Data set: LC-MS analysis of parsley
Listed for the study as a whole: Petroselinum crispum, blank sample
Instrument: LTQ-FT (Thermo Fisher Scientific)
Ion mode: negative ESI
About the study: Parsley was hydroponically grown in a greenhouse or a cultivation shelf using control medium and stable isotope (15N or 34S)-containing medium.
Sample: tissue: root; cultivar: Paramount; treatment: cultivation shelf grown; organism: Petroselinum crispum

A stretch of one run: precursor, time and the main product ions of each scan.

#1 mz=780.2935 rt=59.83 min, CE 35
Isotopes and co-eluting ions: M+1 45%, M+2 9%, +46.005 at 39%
LOW, below 5%: 275.3048,323.1489,341.1884,346.1392,357.1334,360.1742,365.2141,375.0125,378.1885,383.2628,390.1685,408.2764,416.1621,424.2149,460.2990,684.4513,718.4888,744.2901. MID, 5-30%: 254.1258,417.2026,442.2684,452.2744,468.2328,470.2104,522.2063,530.2673,548.2690,617.3502,651.4059,728.4808,736.1708. HIGH, above 30% of base peak: 486.2343,504.3051,746.3311,762.2583.

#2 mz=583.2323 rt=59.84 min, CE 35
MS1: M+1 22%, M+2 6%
LOW, below 5%: 178.0684,208.9363,254.0929,306.2243,307.1974. MID, 5-30%: 225.0025,271.0837,565.1042. HIGH, above 30% of base peak: 253.0321.

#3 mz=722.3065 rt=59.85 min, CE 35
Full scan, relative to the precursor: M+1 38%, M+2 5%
LOW, below 5%: 450.3191,465.9596,501.4836,533.3018,535.0735,559.1913,563.7341,592.5650,622.3515,633.2342,634.3481,635.5738,675.7540,694.4677,702.3965. MID, 5-30%: 254.1106,272.0599,388.9738,410.0826,449.4827,600.3648,642.0192,660.3255,676.4483,686.3378,692.4496,700.0167,703.4637. HIGH, above 30% of base peak: 305.9374,662.2692,678.2701,704.4188.

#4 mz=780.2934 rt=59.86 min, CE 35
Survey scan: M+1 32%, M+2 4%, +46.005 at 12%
LOW, below 5%: 288.1438,341.2736,357.1688,375.1802,378.1809,390.2119,408.2216,424.2881,434.1248,656.2845,684.1035,710.3382,736.3958. MID, 5-30%: 254.1173,323.1108,383.2703,417.2053,442.3415,452.2516,460.1255,468.3168,470.3080,522.2833,530.3157,548.2729,617.4071,651.4311,728.4099,744.1898,761.6935. HIGH, above 30% of base peak: 486.2354,504.2389,746.3829,762.4265.

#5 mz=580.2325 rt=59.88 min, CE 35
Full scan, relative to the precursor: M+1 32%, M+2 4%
LOW, below 5%: 216.2329,251.1219,251.9586,252.9983,281.1667,323.2784,330.8015,348.2259,355.8220,362.1874,363.9549,375.3126,400.4216,486.2191,508.4068,536.3870,544.3920. MID, 5-30%: 179.0299,210.0852,225.8398,283.1973,287.9619,322.0275,417.3890,451.2668,484.6815,502.2598,504.2565,530.5284,563.1714. HIGH, above 30% of base peak: 254.1672,272.1661,304.0704,306.1147,307.1462,562.1817.

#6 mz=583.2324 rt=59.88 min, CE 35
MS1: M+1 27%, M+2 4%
LOW, below 5%: 209.0764,272.2304,307.1547,401.0579,565.4541. MID, 5-30%: 225.0182,271.0864,306.1121,564.7305. HIGH, above 30% of base peak: 253.1267.

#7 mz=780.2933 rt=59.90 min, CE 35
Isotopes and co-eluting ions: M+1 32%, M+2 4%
LOW, below 5%: 313.1097,323.2174,341.1985,357.2689,365.0282,375.1584,390.1902,408.3134,424.2554,599.3903,633.3030,666.5748,684.4593,710.3520,736.3244,744.2684. MID, 5-30%: 254.1349,383.2384,417.2394,442.1208,452.3143,460.2750,468.3148,470.2706,522.2502,530.3307,548.3232,617.3376,651.4103,728.4105. HIGH, above 30% of base peak: 486.1422,504.1870,746.3207,762.3401.

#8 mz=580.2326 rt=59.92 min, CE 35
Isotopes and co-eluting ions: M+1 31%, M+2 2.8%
LOW, below 5%: 179.0085,228.0327,274.1888,288.1707,289.2383,305.3798,349.2090,360.2738,383.3251,405.1578,408.2159,452.4350,456.2709,484.0546,490.5668,517.2094,520.2285,536.3498,543.9695,545.9602. MID, 5-30%: 210.1891,279.0643,322.1111,417.1340,434.2452,451.4053,547.6980. HIGH, above 30% of base peak: 254.0856,272.0710,304.2059,306.0674,307.2980,562.3334.

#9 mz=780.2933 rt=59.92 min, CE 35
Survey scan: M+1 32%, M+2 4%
LOW, below 5%: 231.0392,273.2262,383.1359,425.1771,469.2675,548.4349,685.3012,711.3828,728.2375. MID, 5-30%: 254.1527,322.9535,417.2014,418.2773,442.2355,443.2364,452.1561,468.3781,470.2361,522.3295,523.3297,530.1106,531.3651,549.4234,617.4454,618.4403,651.2793,652.3263,729.2315,746.3091. HIGH, above 30% of base peak: 486.1634,487.2135,504.1927,505.2509,747.4208,762.2958,763.3859.

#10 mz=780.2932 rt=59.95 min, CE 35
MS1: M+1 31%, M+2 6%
LOW, below 5%: 272.1772,313.2132,323.1252,378.1246,383.0910,390.2731,408.3305,416.2790,424.2353,426.3446,434.2122,460.1599,468.2861,633.3328,684.3979,736.4800,744.2625. MID, 5-30%: 254.1996,417.2650,442.3488,452.2949,470.3066,530.3456,548.4117,617.3097,651.4631,728.3153. HIGH, above 30% of base peak: 486.2838,504.2766,522.2854,746.4070,762.3117.

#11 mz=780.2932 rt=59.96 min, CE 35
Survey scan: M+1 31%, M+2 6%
LOW, below 5%: 394.3234,408.3383,418.1461,453.2946,531.3344,684.2767. MID, 5-30%: 417.3105,424.3044,426.3582,442.3043,443.2514,452.2518,468.3568,470.1754,471.3235,487.1915,523.2440,530.1906,548.2785,549.4164,617.2632,618.4570,651.2515,652.3309,685.4743,728.5455,729.4175,737.4795,746.5179. HIGH, above 30% of base peak: 486.1662,504.1883,505.2480,522.2457,747.4432,762.3695,763.3056.

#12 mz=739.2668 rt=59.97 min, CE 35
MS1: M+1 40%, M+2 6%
MID, 5-30%: 231.0408,240.1564,257.1313,291.2975,300.1595,306.1774,307.1810,317.9967,325.1714,351.1698,359.1409,385.1538,395.1758,413.2761,429.2538,463.1816,565.5063,584.6666,610.0184,617.5145,621.1798,631.2274,659.3090,661.2790,679.3205,687.3420,703.2362. HIGH, above 30% of base peak: 369.2420,403.2474,447.1124,465.1839,466.3423,481.2595,695.3457,705.2475,721.2757.

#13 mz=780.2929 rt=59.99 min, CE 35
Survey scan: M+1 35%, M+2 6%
LOW, below 5%: 313.1277,323.2432,341.1456,375.2699,378.1863,383.3752,390.3475,408.2388,416.3867,424.2592,460.3768,488.2603,506.2441,718.3010,744.3769. MID, 5-30%: 254.1554,417.2036,442.2113,452.2661,468.2934,470.2891,530.2050,548.3200,617.3576,651.3391,728.4400,736.3484. HIGH, above 30% of base peak: 486.2409,504.2133,522.2038,746.3549,762.2342.

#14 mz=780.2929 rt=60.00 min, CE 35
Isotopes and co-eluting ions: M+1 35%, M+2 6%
LOW, below 5%: 254.1471,375.1774,378.2758,383.1696,424.3776,435.1483,460.3414,468.2336,489.1892,548.4781. MID, 5-30%: 417.1739,418.2412,442.3224,443.2299,452.1829,469.3506,470.3251,471.2496,531.2711,549.3920,617.3433,618.3179,651.3923,652.3328,728.4353,729.3260,746.3372,762.3496. HIGH, above 30% of base peak: 486.1580,487.1992,504.2518,505.3237,522.2612,523.2220,747.3350,763.3559.

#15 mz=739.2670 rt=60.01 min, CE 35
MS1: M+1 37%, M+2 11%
LOW, below 5%: 651.3539. MID, 5-30%: 231.1916,284.1114,291.3021,300.1071,306.0613,308.2201,318.0513,325.1903,326.0766,351.3096,369.3099,385.0455,413.1980,429.2498,463.1813,465.2471,480.4760,519.1472,523.3918,562.2679,563.3849,576.1769,585.2684,630.9976,643.3290,661.2203,677.3655,695.3528,703.0361. HIGH, above 30% of base peak: 403.2573,447.2270,466.3151,481.1921,705.2036,721.2964.

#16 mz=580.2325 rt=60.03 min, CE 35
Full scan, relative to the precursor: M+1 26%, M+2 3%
LOW, below 5%: 251.1951,273.2993,275.2404,279.0276,288.1083,322.1711,323.2845,325.2711,330.0323,389.2202,432.8846. MID, 5-30%: 179.0689,210.0913,304.1108,306.0686,434.2154,451.1356,452.1481,536.2761,562.2817. HIGH, above 30% of base peak: 254.1287,272.1751,307.1538.

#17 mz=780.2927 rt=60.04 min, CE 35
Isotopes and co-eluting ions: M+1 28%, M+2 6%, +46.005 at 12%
LOW, below 5%: 323.0175,341.4246,357.2758,375.1019,378.2029,383.2654,393.1074,408.2501,424.2664,460.2616,468.1781,506.4185,702.4775,718.5184,744.2621. MID, 5-30%: 254.1545,417.1750,442.2605,452.1397,470.2317,488.2430,530.1575,548.3107,617.3329,651.3777,728.3323,736.3229,746.3590. HIGH, above 30% of base peak: 486.2916,504.3322,522.3181,762.2170.

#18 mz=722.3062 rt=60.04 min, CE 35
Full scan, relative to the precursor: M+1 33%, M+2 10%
MID, 5-30%: 254.1395,272.1119,287.8519,303.8524,329.6705,347.2186,369.4128,370.9044,389.3404,401.6817,417.1625,439.1411,448.3073,449.2277,485.2630,491.5247,524.2281,529.4068,546.3486,618.2088,635.7273,642.2476,643.8018,660.6558,662.5036,675.7646,676.7018,677.7906,686.1057,692.0811,701.5947,703.4713. HIGH, above 30% of base peak: 305.9978,678.5058,700.2242,704.4678.

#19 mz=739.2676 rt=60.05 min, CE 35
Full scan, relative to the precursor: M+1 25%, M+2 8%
MID, 5-30%: 231.0872,239.9895,291.2803,300.1439,306.2477,307.0511,318.1132,325.2894,351.2581,359.1588,360.0670,395.0853,413.3142,418.4254,463.0318,519.1968,558.5804,562.9830,565.3753,610.2401,631.1631,661.0504,677.0807,678.9915,693.1149,703.2495. HIGH, above 30% of base peak: 369.2847,403.1771,429.1499,447.2222,465.2836,466.3808,481.1993,695.4308,705.3085,721.2542.

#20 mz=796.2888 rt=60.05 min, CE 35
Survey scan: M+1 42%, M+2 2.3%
LOW, below 5%: 291.1940,323.0960,341.2953,365.1736,390.3286,408.1709,460.2189,468.3065,469.7167,484.2087,505.0795,564.2131,675.3809,726.4543,734.2520,760.2918. MID, 5-30%: 254.0717,288.1273,305.9695,375.2448,417.1856,434.1420,442.2255,452.2743,470.3453,536.2374,538.2304,633.3542,667.4229,700.3415,744.4085,752.4655. HIGH, above 30% of base peak: 486.2001,504.1897,762.4079,778.2190.

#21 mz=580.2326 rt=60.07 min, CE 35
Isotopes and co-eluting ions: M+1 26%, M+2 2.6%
LOW, below 5%: 197.0766,236.1168,279.1420,288.1542,360.3002,452.3136,530.7463,533.6806,536.1786. MID, 5-30%: 179.0509,210.0264,289.1937,304.2918,306.1823,434.3270,451.2469,562.1239. HIGH, above 30% of base peak: 254.1620,272.0889,307.1941.

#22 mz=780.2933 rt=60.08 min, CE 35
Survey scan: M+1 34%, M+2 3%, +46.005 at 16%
LOW, below 5%: 254.1979,378.2603,383.0033,393.1669,452.2491,460.1341,468.2304,530.3048,548.3351,718.2859. MID, 5-30%: 417.3036,442.2698,470.2857,486.2927,488.3112,617.3009,651.2814,684.3204,728.3674,736.5259,746.3846,761.7569. HIGH, above 30% of base peak: 504.2350,522.2399,762.4219.

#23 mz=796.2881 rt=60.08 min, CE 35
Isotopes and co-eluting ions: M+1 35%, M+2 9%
LOW, below 5%: 306.1823,331.2363,341.1504,357.2054,383.2472,390.2509,417.2280,426.4149,434.1924,460.2032,505.2681,633.3064,649.1238,687.4129,726.2094,751.6509,760.3195. MID, 5-30%: 254.1025,288.1638,323.1910,442.2056,452.2563,468.0719,470.2089,536.2794,538.2143,667.3122,675.2110,700.2846,744.3256,752.5974. HIGH, above 30% of base peak: 375.2405,486.1691,504.2498,762.3513,778.2094.

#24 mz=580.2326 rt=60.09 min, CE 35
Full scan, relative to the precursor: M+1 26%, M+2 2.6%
LOW, below 5%: 191.9886,211.2086,225.1460,290.1754,304.0840,322.9794,376.3092,451.1606,484.4794,564.0869. MID, 5-30%: 179.0999,196.9095,210.1497,253.1296,255.0321,273.0322,289.2944,306.2858,308.2644,367.1091,434.2288,452.2152,562.1837,563.1959. HIGH, above 30% of base peak: 254.1290,272.0778,307.1802.

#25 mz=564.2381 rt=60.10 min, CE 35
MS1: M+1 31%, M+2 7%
LOW, below 5%: 192.1746,210.0902,342.4155,348.2208,386.2445,388.2458,393.2950,433.2007,477.3334,492.1016. MID, 5-30%: 179.1190,234.1674,288.0850,291.2593,304.1406,306.2003,360.2493,366.3090,376.3488,420.3025,431.1745,432.2563,435.1423,443.1398,468.4227,484.2614,486.4608,502.2944,512.3572,520.2381. HIGH, above 30% of base peak: 254.0648,269.0735,270.1599,272.1753,530.2955,546.1901.

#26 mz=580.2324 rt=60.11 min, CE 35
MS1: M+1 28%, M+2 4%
LOW, below 5%: 197.0153,279.1843,288.0609,321.9705,323.1167,390.1336,417.2357,452.3201,483.8023. MID, 5-30%: 179.0534,210.1788,289.1257,304.1343,306.1259,434.2809,451.1095,562.2445. HIGH, above 30% of base peak: 254.0570,272.1528,307.2873.

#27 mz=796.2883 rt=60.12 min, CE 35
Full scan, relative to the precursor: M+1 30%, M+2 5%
LOW, below 5%: 279.1725,287.9754,383.2256,390.2527,408.3226,417.1838,434.1550,460.2161,505.2421,536.1561,537.7141,538.3503,666.8636,687.2305,718.3846,726.4278,752.3348,760.2363. MID, 5-30%: 254.1059,306.1071,323.1523,341.1466,375.2341,442.2010,452.2365,468.2326,470.2904,633.5222,667.4665,675.2073,700.4963. HIGH, above 30% of base peak: 486.1489,504.2084,744.2969,762.3068,778.2342.

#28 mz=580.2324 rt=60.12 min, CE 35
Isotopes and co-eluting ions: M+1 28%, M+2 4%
LOW, below 5%: 197.0465,290.2366,304.1546,324.0200,355.2595,357.3954,435.3315,453.2458,534.9902. MID, 5-30%: 170.9460,178.9949,179.8578,210.0792,211.2391,218.1893,271.1622,289.1980,305.1534,306.1980,367.2093,401.0530,434.1199,451.2334,452.4381,485.2811,537.1923,558.8033,562.2767. HIGH, above 30% of base peak: 253.0139,254.0299,255.1953,272.1433,273.1097,307.1851,308.2440,563.3498.

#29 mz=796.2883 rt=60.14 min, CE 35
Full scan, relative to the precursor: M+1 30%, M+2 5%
LOW, below 5%: 291.2711,357.0624,376.3279,383.2778,390.2261,417.2870,453.3199,460.2680,538.3338,718.3825,719.2816. MID, 5-30%: 254.0246,288.1494,306.2173,323.2570,341.2062,408.3126,442.2661,452.1713,468.1924,470.2516,487.3218,505.3091,667.3022,668.3519,675.4644,700.3676,745.4136,763.4177. HIGH, above 30% of base peak: 375.2084,486.1857,504.2157,744.2658,762.3531,778.2979,779.3056.

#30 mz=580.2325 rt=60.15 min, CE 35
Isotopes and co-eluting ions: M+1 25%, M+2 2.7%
LOW, below 5%: 170.9669,197.0579,236.1266,288.2467,323.1135,325.2569,376.1130,378.3243,390.1793,433.4902,434.1279,451.1995,518.4251,536.4055. MID, 5-30%: 179.0260,210.1336,289.2219,304.1488,322.0858,452.2515. HIGH, above 30% of base peak: 254.1274,272.0475,306.0772,307.1825,562.2437.

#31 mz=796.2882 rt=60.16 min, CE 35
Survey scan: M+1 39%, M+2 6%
LOW, below 5%: 279.1807,291.2437,341.3112,357.2839,383.3553,390.2526,417.0014,434.1412,460.2532,468.3249,615.4068,633.4079,675.3722,687.1639,718.1873,734.2438,752.5109,760.3087. MID, 5-30%: 254.1282,288.2042,306.1378,323.1367,408.1918,442.2299,452.2591,470.2306,667.3474,700.2783,726.2341. HIGH, above 30% of base peak: 375.1485,486.2576,504.1934,744.2643,762.3487,778.2676.

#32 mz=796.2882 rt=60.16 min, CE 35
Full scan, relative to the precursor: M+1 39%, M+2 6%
LOW, below 5%: 341.2052,357.1002,408.3267,417.2154,453.3254,468.2472,538.3139,676.3177,701.4878,719.4067,726.2741. MID, 5-30%: 254.2114,288.1126,306.2017,323.1660,376.2281,434.2147,442.2891,452.2943,470.3234,487.3129,505.2196,667.3822,668.3928,675.2626,700.4160,745.4274,760.3618,763.3420. HIGH, above 30% of base peak: 375.1705,486.1732,504.2164,744.3504,762.3110,778.2791,779.3049.

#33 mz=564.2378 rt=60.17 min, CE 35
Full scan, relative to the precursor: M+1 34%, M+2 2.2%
LOW, below 5%: 179.0610,185.1032,257.0670,263.0245,277.0643,286.2004,304.2103,311.1337,358.3879,404.3704,410.2845,431.1832,461.1915,468.2436,502.4877,512.3044,517.6740. MID, 5-30%: 210.1767,288.1505,366.2354,420.2836,432.1920,435.2443,444.1398,486.1908,520.3283,530.2005. HIGH, above 30% of base peak: 254.0369,268.9896,270.1546,272.2277,291.1973,306.0219,546.2572.

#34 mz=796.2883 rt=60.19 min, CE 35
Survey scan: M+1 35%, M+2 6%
LOW, below 5%: 254.0057,291.1641,305.6917,306.3323,341.2026,357.0279,383.2134,390.2538,408.1775,426.1525,434.2206,442.1703,536.3203,615.3409,633.1943,682.3163,726.2651,760.2754. MID, 5-30%: 288.1406,323.0958,452.2571,470.3431,667.2827,675.3024,700.3567. HIGH, above 30% of base peak: 375.1839,486.2814,504.2142,744.2908,762.2187,778.3456.

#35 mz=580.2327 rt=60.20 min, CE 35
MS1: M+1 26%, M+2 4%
LOW, below 5%: 167.1418,236.1117,279.1364,288.1207,289.1506,323.1844,330.3099,348.4166,376.3183,434.1865,451.4076,465.8082,484.2693,487.2090,535.9748,544.6107. MID, 5-30%: 179.1030,210.0613,304.0708,452.1658. HIGH, above 30% of base peak: 254.0558,272.0493,306.1901,307.2275,562.2479.

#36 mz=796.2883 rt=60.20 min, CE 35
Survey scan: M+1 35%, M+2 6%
LOW, below 5%: 341.1353,434.2335,453.3921,460.2858,471.1674,676.2655,700.4511,718.4847,726.3633. MID, 5-30%: 254.1586,288.0664,306.1742,323.1638,376.1733,408.3395,442.2285,452.2455,468.1096,470.2629,487.2564,667.2901,668.3923,675.3427,701.4982,727.3408,761.6902,763.3493. HIGH, above 30% of base peak: 375.1803,486.1946,504.2250,505.3363,744.3046,745.2851,762.3414,778.3086,779.2962.

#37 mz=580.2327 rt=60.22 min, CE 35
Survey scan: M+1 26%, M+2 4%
LOW, below 5%: 209.1260,235.8154,348.3670,355.3408,406.8550,434.1953,467.2069,534.8216,536.3973,539.4196,545.4146. MID, 5-30%: 179.0470,180.1037,210.1942,225.0911,253.0424,255.1794,271.2849,304.0744,304.9234,308.1901,323.2402,367.2233,435.2997,451.2667,453.2245,484.2317,485.1542,537.2869,562.2245,563.2261. HIGH, above 30% of base peak: 254.1731,272.1898,273.2047,306.1309,307.1755.

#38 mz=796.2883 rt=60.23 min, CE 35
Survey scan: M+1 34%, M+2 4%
LOW, below 5%: 291.2441,357.1755,383.1765,390.3683,424.3596,434.2650,468.2151,615.1436,633.3528,734.3652,752.3864,760.3308. MID, 5-30%: 254.1104,288.1453,306.2279,323.1840,408.3126,442.1552,452.2912,470.1801,667.3920,675.3802,700.3183,718.3298. HIGH, above 30% of base peak: 375.2622,486.2057,504.1884,744.3068,762.3426,778.2929.

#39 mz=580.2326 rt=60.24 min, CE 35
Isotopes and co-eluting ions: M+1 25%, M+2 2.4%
LOW, below 5%: 197.1079,286.2204,289.0401,322.0325,325.2989,434.1634,451.1799,452.0794,466.1775,484.2416. MID, 5-30%: 179.0576,210.0624,288.1013,304.1111,307.2551,562.1564. HIGH, above 30% of base peak: 254.1274,272.1000,306.1079.

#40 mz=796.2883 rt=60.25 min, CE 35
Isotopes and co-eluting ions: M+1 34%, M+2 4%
LOW, below 5%: 341.2487,357.1752,376.2941,383.2881,390.1936,408.2050,434.2036,453.2353,468.1617,615.2244,675.3973,701.3693,718.4599,726.2535,760.3206. MID, 5-30%: 254.0554,288.1574,306.1908,323.1907,442.1684,452.2778,470.2230,487.2109,505.2391,667.3842,668.4613,700.4066,745.3388,763.3460. HIGH, above 30% of base peak: 375.1785,486.1931,504.2291,744.2929,762.2864,778.2773,779.3882.
